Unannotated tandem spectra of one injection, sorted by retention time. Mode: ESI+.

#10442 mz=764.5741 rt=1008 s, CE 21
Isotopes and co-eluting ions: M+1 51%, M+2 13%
strong (>30%): 102.1277 764.5742

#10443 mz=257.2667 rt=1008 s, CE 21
strong (>30%): 257.2668
weak (<5%): 71.1038 135.0730 195.0128 196.0054

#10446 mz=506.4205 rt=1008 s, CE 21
strong (>30%): 60.1999 62.5488 74.4915 88.1121 102.9378 116.1071 131.7414 144.5796 150.5290 161.4164 226.2955

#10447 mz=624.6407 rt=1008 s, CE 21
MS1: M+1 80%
strong (>30%): 88.1121 513.2560 566.5714
medium (5-30%): 89.1154 125.8353 158.9653 206.1953 213.9037 221.0849 313.0149 594.8541

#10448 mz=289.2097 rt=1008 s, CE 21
strong (>30%): 88.1121
medium (5-30%): 69.0797 114.0141 223.9344

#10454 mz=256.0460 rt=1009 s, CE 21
strong (>30%): 194.0093 256.0461
medium (5-30%): 88.0756 125.1072

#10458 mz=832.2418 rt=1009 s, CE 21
strong (>30%): 355.0699 832.2372
medium (5-30%): 149.0452 170.1894 221.0848 239.0968 281.0511 299.0615 341.0197 359.0283 387.6907 387.8011 703.6100

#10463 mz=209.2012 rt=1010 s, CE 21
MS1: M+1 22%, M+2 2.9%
strong (>30%): 209.2010
weak (<5%): 149.0232 167.0341

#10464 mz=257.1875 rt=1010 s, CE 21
strong (>30%): 257.1875
weak (<5%): 189.2133 195.0121 196.0053 208.8005

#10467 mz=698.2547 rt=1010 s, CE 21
strong (>30%): 221.0844 295.1033 698.2571
medium (5-30%): 102.1278 219.1931 225.0433 239.0948 299.0621 369.1231 474.1245 564.9781 653.6716

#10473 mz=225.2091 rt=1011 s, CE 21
strong (>30%): 100.1121 102.1277
medium (5-30%): 88.1121

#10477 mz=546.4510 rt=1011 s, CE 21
strong (>30%): 156.1384 176.2255 189.9245 215.9143 284.3229 287.3197 325.9008 331.2531 481.3163 485.5945

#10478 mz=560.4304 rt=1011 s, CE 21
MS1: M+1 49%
strong (>30%): 88.0909 115.1533 158.9641 170.1542 181.8265 190.0491 410.1156 476.4007

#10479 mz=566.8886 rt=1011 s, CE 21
strong (>30%): 87.1044 120.8774 158.9641 191.0836 281.2947 282.2801 283.2833 300.3096 309.3265 310.3110 311.3134 327.3377 328.3406 342.2426 355.0089 430.9110

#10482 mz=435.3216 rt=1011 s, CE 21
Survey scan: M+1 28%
strong (>30%): 139.1639 435.3256
medium (5-30%): 59.0213 140.1426 287.3123 330.3131

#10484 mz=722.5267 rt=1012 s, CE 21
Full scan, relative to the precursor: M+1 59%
strong (>30%): 722.5273
medium (5-30%): 495.2650 551.3280 607.3906 663.4539
weak (<5%): 227.1296 342.7116 663.3909

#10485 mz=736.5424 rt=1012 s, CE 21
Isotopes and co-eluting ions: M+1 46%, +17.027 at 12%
strong (>30%): 736.5415
medium (5-30%): 551.3257 607.3906 663.4526
weak (<5%): 84.8963 90.8977 167.9941 251.1107 340.2295 403.3090 415.0043 483.9821 495.2637

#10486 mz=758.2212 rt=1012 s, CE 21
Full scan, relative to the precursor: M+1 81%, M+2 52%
strong (>30%): 758.2208
medium (5-30%): 149.0449 221.0842 281.0504 299.0615 341.0176 355.0699 359.0285 415.0366 429.0887 503.1075
weak (<5%): 208.7963 225.0426 239.0947 311.8911 418.3875 455.8432 501.0358 625.0216 685.3701

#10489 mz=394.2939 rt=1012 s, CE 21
strong (>30%): 71.0854 73.8860 83.0219 103.9748 114.1357 132.8625 149.0232 150.0265 151.0276 161.9418 209.1172 304.1612
medium (5-30%): 88.0120 116.0508 120.0157 196.0429

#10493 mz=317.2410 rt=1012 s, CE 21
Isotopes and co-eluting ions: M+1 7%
strong (>30%): 102.1277 203.0861
medium (5-30%): 51.0604 60.9578 66.8851 181.1566

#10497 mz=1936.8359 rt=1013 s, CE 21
strong (>30%): 153.1927 194.9144 207.8120 685.2939 816.8093 1011.7756 1300.3593

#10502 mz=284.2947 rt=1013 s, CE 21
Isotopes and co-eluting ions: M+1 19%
strong (>30%): 284.2946
weak (<5%): 284.0562

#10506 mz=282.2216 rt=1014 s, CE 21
strong (>30%): 282.2217
medium (5-30%): 202.0899
weak (<5%): 111.0907

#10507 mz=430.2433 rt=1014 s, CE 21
strong (>30%): 158.9640 430.2433
medium (5-30%): 60.0808 64.9774 98.9842 208.9522 218.2384 334.3152 338.0221 342.0197

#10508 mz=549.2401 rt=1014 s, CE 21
strong (>30%): 65.0655 71.9432 73.0537 95.1237 120.1146 123.0841 161.1091 165.1602 194.0718 197.1853 237.2646 306.1988 413.2670 442.3102 517.9738 530.2517

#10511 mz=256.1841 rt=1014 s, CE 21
strong (>30%): 256.1840
weak (<5%): 125.1072 194.0092

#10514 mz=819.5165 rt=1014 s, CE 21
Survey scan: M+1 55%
strong (>30%): 102.1280 156.1750 158.8241 191.2392
medium (5-30%): 90.9917 177.8815 184.9794 649.8256

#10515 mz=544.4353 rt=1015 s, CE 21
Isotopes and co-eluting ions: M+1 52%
strong (>30%): 92.9784 94.9329 101.0951 144.1646 224.0190 227.0835 250.9309 327.9690 430.7477

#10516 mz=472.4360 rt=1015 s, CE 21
strong (>30%): 51.7150 79.8835 86.5302 102.1277 130.4691 156.4012 166.7233 175.7604 188.8373 227.6228 293.4395

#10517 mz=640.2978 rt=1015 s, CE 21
strong (>30%): 102.1276
medium (5-30%): 103.1313 139.1527 146.1508 218.2010 248.0590 269.8406 283.1712 332.6841 338.2792 536.4049 546.1276

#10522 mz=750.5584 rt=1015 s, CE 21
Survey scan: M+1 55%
strong (>30%): 88.1120 750.5582

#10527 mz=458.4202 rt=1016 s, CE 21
strong (>30%): 62.0098 110.1263 118.9977 154.1121 205.8573 232.8185 253.2204 322.1052

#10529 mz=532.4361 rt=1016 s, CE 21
strong (>30%): 142.1227
medium (5-30%): 81.9500 107.8606 123.9408 141.8825 143.8454 172.2231 267.8110 487.2312

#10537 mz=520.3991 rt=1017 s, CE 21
strong (>30%): 56.0549 80.8895 138.0403 205.8304 248.8519 259.1289 301.1702 370.3351

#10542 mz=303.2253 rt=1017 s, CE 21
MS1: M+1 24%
strong (>30%): 102.1276
medium (5-30%): 88.1121 219.2619

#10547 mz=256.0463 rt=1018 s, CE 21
strong (>30%): 194.0093 256.0461
medium (5-30%): 88.0758 125.1072

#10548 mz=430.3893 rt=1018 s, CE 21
strong (>30%): 158.9640
medium (5-30%): 60.0808 64.9775 98.9840 311.2934 430.3895
weak (<5%): 90.9475

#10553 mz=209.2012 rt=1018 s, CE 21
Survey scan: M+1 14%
strong (>30%): 209.2010
weak (<5%): 149.0233 167.0341

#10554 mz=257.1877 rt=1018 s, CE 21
strong (>30%): 257.1876
weak (<5%): 55.0651 125.8496 166.0131 176.8222 195.0128 205.1414

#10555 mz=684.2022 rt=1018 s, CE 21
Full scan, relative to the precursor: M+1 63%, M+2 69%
strong (>30%): 429.0891 684.2027
medium (5-30%): 73.0469 221.0848 225.0427 239.0947 299.0611 341.0179 355.0694 359.0282 625.0076
weak (<5%): 149.0453 159.8968 281.0508 295.8445 329.9972 385.2427

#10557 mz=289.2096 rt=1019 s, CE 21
strong (>30%): 88.1121
medium (5-30%): 60.9311 75.0681 112.1197 129.1681 194.0590 250.8463

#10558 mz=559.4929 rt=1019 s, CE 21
strong (>30%): 79.0335 79.9855 110.9827 118.9425 436.3857 457.3872 475.4008 477.5825 517.4456 529.6011

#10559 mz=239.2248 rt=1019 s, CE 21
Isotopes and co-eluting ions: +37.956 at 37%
strong (>30%): 102.1277
medium (5-30%): 66.0297 89.0597 133.0858

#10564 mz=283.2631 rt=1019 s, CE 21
strong (>30%): 283.2631
medium (5-30%): 67.8893 99.9283 125.8361 133.0863 150.9244 162.1291

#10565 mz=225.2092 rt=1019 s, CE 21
strong (>30%): 100.1120 102.1276
medium (5-30%): 88.1121 207.1848

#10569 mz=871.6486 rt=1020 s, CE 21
strong (>30%): 209.2009
medium (5-30%): 182.0894 213.0227 313.9541 406.2663 452.7184 457.2712

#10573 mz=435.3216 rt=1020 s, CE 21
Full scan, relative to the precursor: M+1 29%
strong (>30%): 202.0667 274.9946 324.7869 366.8055 435.3257
medium (5-30%): 199.9650 376.6561

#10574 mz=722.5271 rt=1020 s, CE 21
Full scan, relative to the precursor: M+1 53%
strong (>30%): 722.5272
medium (5-30%): 495.2673 551.3278 607.3914 663.4537
weak (<5%): 92.9482 103.9528 119.0610 127.0557 134.9260 445.5201 540.1171 692.0526

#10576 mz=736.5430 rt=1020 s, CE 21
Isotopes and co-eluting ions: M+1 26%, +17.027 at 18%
strong (>30%): 736.5424
medium (5-30%): 551.3280 607.3903 663.4537
weak (<5%): 126.0303 202.7720 207.7774 282.0313 401.2932 495.2674

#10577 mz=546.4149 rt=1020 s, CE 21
strong (>30%): 59.9750 61.9460 68.9517 79.0502 151.8147 156.1379 176.1722 298.7993 321.1141 406.6802 419.8949 523.6512

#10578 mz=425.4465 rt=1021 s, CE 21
strong (>30%): 51.9844 81.0027 158.9638 168.8359

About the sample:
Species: Homo sapiens; human cytomegalovirus
Instrument: Thermo Orbitrap Exploris 240
Time: 72 hours post infection
Method: positive mode, reversed phase C18
Strain: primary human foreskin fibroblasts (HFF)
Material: cultured primary fibroblast cells
Dose: 100 ug/mL
Treatment: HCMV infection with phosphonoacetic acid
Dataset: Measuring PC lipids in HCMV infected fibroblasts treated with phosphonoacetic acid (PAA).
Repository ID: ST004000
